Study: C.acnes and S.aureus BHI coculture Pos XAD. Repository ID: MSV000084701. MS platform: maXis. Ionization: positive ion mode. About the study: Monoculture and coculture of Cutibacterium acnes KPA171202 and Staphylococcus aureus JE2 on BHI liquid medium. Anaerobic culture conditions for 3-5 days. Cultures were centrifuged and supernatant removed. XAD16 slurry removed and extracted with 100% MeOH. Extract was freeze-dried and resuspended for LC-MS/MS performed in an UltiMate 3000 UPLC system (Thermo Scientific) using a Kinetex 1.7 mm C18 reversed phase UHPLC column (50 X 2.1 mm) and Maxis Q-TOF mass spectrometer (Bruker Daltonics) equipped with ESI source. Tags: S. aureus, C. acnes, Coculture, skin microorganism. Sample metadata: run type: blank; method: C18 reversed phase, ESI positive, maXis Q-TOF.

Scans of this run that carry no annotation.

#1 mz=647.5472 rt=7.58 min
{"msms": [[174.972,100.0],[158.976,61.1],[335.218,58.8],[395.260,54.1],[192.983,31.2],[321.241,26.9],[176.984,21.8],[647.544,21.6],[351.212,21.3],[142.981,15.3],[333.200,15.1],[349.196,15.1],[319.224,14.1],[411.259,13.4],[396.264,13.0],[349.235,11.0],[159.974,10.5],[337.233,10.3],[195.053,10.3],[377.254,10.2],[336.216,8.8],[160.977,8.6],[199.044,8.5],[193.981,8.2],[211.045,7.7],[397.262,6.8],[209.073,6.3],[253.098,6.2]]}

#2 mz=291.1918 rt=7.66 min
{"msms": [[291.193,100.0],[119.086,38.0],[147.118,35.1],[99.037,31.5],[125.105,25.3],[95.085,24.9],[109.103,20.0],[249.157,19.2],[107.083,17.3],[135.113,16.9],[195.168,16.9],[111.115,16.3],[147.082,16.1],[141.057,15.5],[107.050,15.2],[216.109,15.2],[218.866,15.2],[145.065,14.4],[165.126,14.4],[189.055,14.4],[283.157,14.4],[247.870,14.2],[110.077,14.0],[275.209,14.0],[257.232,13.8],[112.980,13.1],[175.114,13.1],[132.079,12.9]]}

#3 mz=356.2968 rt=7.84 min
{"msms": [[119.050,100.0],[133.067,93.3],[96.993,29.3],[151.077,29.2],[149.059,28.2],[147.083,28.1],[101.040,22.9],[193.120,21.8],[165.092,18.8],[315.270,17.3],[115.057,16.5],[137.062,15.7],[120.051,12.9],[99.025,12.8],[97.992,12.4],[97.044,11.5],[113.042,10.2],[179.104,8.9],[333.276,8.5],[123.045,8.5],[135.045,7.9],[97.098,7.9],[117.033,7.3],[143.083,7.0],[338.344,6.6],[153.107,6.6],[203.143,6.5],[95.084,6.4]]}

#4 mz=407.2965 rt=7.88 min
{"msms": [[171.013,100.0],[155.018,30.1],[225.041,19.6],[299.057,10.0],[153.002,9.6],[174.969,8.6],[173.010,8.2],[226.044,8.1],[223.063,7.7],[405.229,5.9],[405.259,5.9],[172.014,4.8],[389.259,4.5],[202.025,4.4],[333.199,3.9],[207.061,3.7],[405.186,3.4],[281.037,3.3],[137.007,3.2],[139.063,3.2],[147.046,3.2],[387.256,3.2],[108.059,3.1],[192.984,3.1],[224.044,3.0],[167.054,2.9],[182.109,2.8],[227.048,2.8]]}

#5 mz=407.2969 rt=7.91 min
{"msms": [[171.013,100.0],[225.042,39.5],[155.018,31.0],[223.063,29.4],[407.296,21.7],[405.259,21.6],[173.008,17.2],[153.002,13.1],[317.244,13.1],[137.006,10.7],[172.017,8.8],[154.004,8.6],[299.059,8.6],[227.019,8.5],[389.262,8.5],[156.024,7.9],[343.257,7.5],[387.253,7.5],[405.222,6.7],[170.979,6.3],[285.009,6.2],[148.055,5.6],[224.070,5.6],[174.972,5.3],[168.977,5.3],[225.077,5.3],[362.168,5.3],[121.102,5.1]]}

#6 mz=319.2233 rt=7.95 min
{"msms": [[319.221,100.0],[227.040,5.7],[202.104,4.8],[135.117,4.4],[187.092,4.2],[303.226,4.1],[96.086,4.0],[205.188,3.9],[130.997,3.8],[121.066,3.8],[169.085,3.8],[119.030,3.2],[215.992,2.9],[306.173,2.9]]}

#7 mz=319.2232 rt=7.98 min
{"msms": [[319.221,100.0],[247.171,7.5],[123.043,6.0],[237.184,5.1],[317.219,4.1],[109.026,4.1],[207.169,4.0],[144.093,3.9],[107.086,3.8],[95.080,3.6],[171.054,3.4],[147.075,3.3],[213.109,3.3],[256.081,3.3],[245.227,3.2],[123.077,3.1],[193.149,3.0]]}

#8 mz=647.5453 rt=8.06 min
{"msms": [[174.971,100.0],[158.976,46.1],[395.263,44.1],[335.218,39.2],[321.237,33.5],[192.982,26.7],[647.545,23.5],[319.223,22.7],[333.202,21.4],[337.235,12.6],[396.272,11.3],[211.044,10.8],[176.986,10.0],[351.213,9.8],[142.980,9.7],[159.974,8.3],[336.220,7.9],[156.962,7.7],[175.965,7.7],[199.043,6.9],[195.049,6.9],[249.186,6.5],[334.200,6.3],[124.973,6.2],[215.039,6.2],[170.059,6.0],[413.266,5.4],[201.031,5.2]]}

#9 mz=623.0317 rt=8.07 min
{"msms": [[540.007,100.0],[623.031,85.6],[477.989,35.8],[558.016,30.9],[393.969,20.4],[321.237,19.4],[475.997,17.2],[455.983,14.5],[337.236,11.4],[413.974,11.4],[415.970,11.2],[331.952,10.6],[322.242,9.4],[541.010,7.3],[353.958,7.1],[335.215,6.6],[221.146,5.6],[309.200,5.2],[289.943,5.2],[339.249,5.1],[457.984,5.0],[321.205,4.9],[351.962,4.8],[373.964,4.7],[329.244,4.6],[494.013,4.5],[291.937,4.5],[319.227,4.4]]}

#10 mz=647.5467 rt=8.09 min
{"msms": [[174.972,100.0],[158.976,53.1],[395.264,51.1],[335.219,31.5],[319.225,24.5],[192.982,23.0],[647.539,19.8],[321.239,18.7],[337.232,15.4],[175.972,14.5],[176.985,14.0],[396.268,12.8],[333.201,11.9],[411.256,11.4],[351.212,9.6],[140.964,9.3],[142.981,8.8],[377.254,8.1],[211.046,7.5],[195.050,7.0],[322.240,6.6],[225.061,6.5],[201.023,6.1],[320.228,5.3],[199.046,5.3],[124.968,5.2],[397.258,5.2],[159.977,5.1]]}

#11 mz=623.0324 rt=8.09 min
{"msms": [[540.009,100.0],[623.032,92.4],[558.017,41.1],[477.989,41.0],[393.970,26.2],[321.242,24.0],[475.994,19.3],[455.985,17.5],[413.975,15.9],[337.232,12.0],[541.008,11.5],[415.974,11.4],[331.953,10.8],[335.220,8.5],[289.940,8.4],[322.243,7.8],[309.200,7.7],[291.938,7.4],[351.960,7.4],[353.954,6.0],[457.983,6.0],[338.241,5.2],[323.252,5.2],[193.120,4.9],[395.966,4.7],[269.943,4.6],[274.937,4.3],[249.182,4.1]]}

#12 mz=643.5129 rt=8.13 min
{"msms": [[174.971,100.0],[158.976,52.0],[319.222,28.6],[411.254,22.7],[395.261,20.7],[192.983,19.5],[333.203,18.6],[643.516,16.8],[211.045,14.6],[175.972,11.9],[321.239,11.3],[377.251,7.8],[183.149,7.8],[156.959,7.1],[195.047,6.2],[641.497,6.2],[371.269,6.0],[335.219,5.7],[116.066,5.6],[109.103,5.5],[393.244,5.5],[279.226,5.2],[312.152,5.2],[142.977,5.1],[293.216,4.9],[211.139,4.8],[225.056,4.7],[176.968,4.7]]}
